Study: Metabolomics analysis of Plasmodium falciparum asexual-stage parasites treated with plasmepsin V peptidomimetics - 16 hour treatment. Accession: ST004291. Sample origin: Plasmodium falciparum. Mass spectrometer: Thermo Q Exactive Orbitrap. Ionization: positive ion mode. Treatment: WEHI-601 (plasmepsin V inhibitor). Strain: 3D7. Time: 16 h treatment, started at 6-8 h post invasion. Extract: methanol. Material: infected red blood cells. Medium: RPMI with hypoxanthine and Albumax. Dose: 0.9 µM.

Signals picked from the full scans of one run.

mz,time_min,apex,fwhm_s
435.855,2.61,4.7e4,9
1095.247,2.61,3.9e4,13
885.794,2.62,6.2e4,15
1262.708,2.64,4.0e4,9
275.913,2.67,3.7e4,22
1096.717,2.69,3.5e4,4
759.320,2.70,4.9e4,19
128.962,2.70,4.7e4,16
1116.736,2.72,7.7e4,6
128.944,2.72,4.0e4,9
348.773,2.72,3.6e4,6
832.310,2.73,4.8e4,9
227.151,2.73,4.3e4,10
317.172,2.75,4.8e4,11
499.828,2.75,3.7e4,16
539.846,2.77,5.4e4,8
486.836,2.78,1.2e5,194
782.773,2.78,4.2e4,38
413.790,2.78,4.0e4,4
466.843,2.80,6.3e4,28
938.274,2.80,4.1e4,12
475.873,2.81,4.2e4,15
1231.708,2.81,4.1e4,8
623.828,2.81,3.9e4,24
927.284,2.83,5.0e4,7
695.849,2.83,3.6e4,15
1012.740,2.83,3.5e4,11
340.302,2.85,6.6e4,50
453.409,2.85,4.9e4,7
341.885,2.85,4.6e4,21
950.735,2.85,3.9e4,6
804.754,2.85,3.6e4,11
128.963,2.86,5.3e4,31
456.351,2.89,5.1e4,41
128.971,2.89,4.3e4,9
760.791,2.91,6.2e4,27
497.855,2.91,4.3e4,6
413.288,2.93,4.0e4,12
340.191,2.93,3.7e4,8
358.892,2.96,1.6e5,211
979.766,2.97,7.1e4,11
844.773,2.97,4.5e4,19
331.755,2.99,7.9e4,25
381.903,2.99,4.4e4,12
215.127,2.99,3.5e4,6
658.773,3.01,1.0e5,207
885.293,3.04,4.9e4,29
759.319,3.05,4.5e4,13
1063.749,3.07,6.0e4,15
623.828,3.07,4.7e4,19
517.866,3.07,4.6e4,6
1011.764,3.07,3.6e4,20
1178.725,3.09,4.6e4,13
195.065,3.09,4.4e4,7
452.359,3.09,4.3e4,35
549.868,3.09,4.0e4,11
1189.720,3.10,5.6e4,14
969.776,3.10,4.4e4,25
495.882,3.10,4.2e4,4
1000.274,3.10,4.0e4,11
475.873,3.10,3.9e4,6
720.774,3.10,3.5e4,11
1083.757,3.12,5.3e4,11
241.154,3.12,3.5e4,9
393.863,3.15,7.5e4,29
128.943,3.15,5.5e4,39
748.329,3.15,4.7e4,33
782.772,3.17,4.2e4,21
128.964,3.17,4.1e4,17
128.969,3.18,5.7e4,7
239.089,3.18,5.7e4,51
130.159,3.18,4.7e4,8
297.921,3.20,4.5e4,43
1200.712,3.20,3.7e4,7
100.112,3.21,6.2e4,31
340.189,3.21,5.3e4,10
340.340,3.21,4.5e4,9
664.347,3.21,4.2e4,7
453.237,3.21,3.7e4,10
464.333,3.23,8.1e4,118
1074.735,3.23,7.8e4,9
251.164,3.23,7.3e4,21
528.855,3.23,4.9e4,13
132.965,3.23,4.8e4,6
207.124,3.23,4.6e4,16
226.180,3.23,4.0e4,21
1011.764,3.23,3.6e4,11
700.625,3.23,3.6e4,5
592.830,3.26,7.2e4,34
614.809,3.26,7.0e4,23
1032.750,3.26,5.2e4,17
256.059,3.26,3.7e4,14
319.903,3.26,3.5e4,15
128.963,3.28,5.5e4,13
340.225,3.28,5.3e4,44
675.337,3.28,5.0e4,7
352.754,3.29,4.3e4,5
706.338,3.29,3.7e4,20
506.873,3.31,5.9e4,11
1147.728,3.31,5.6e4,6
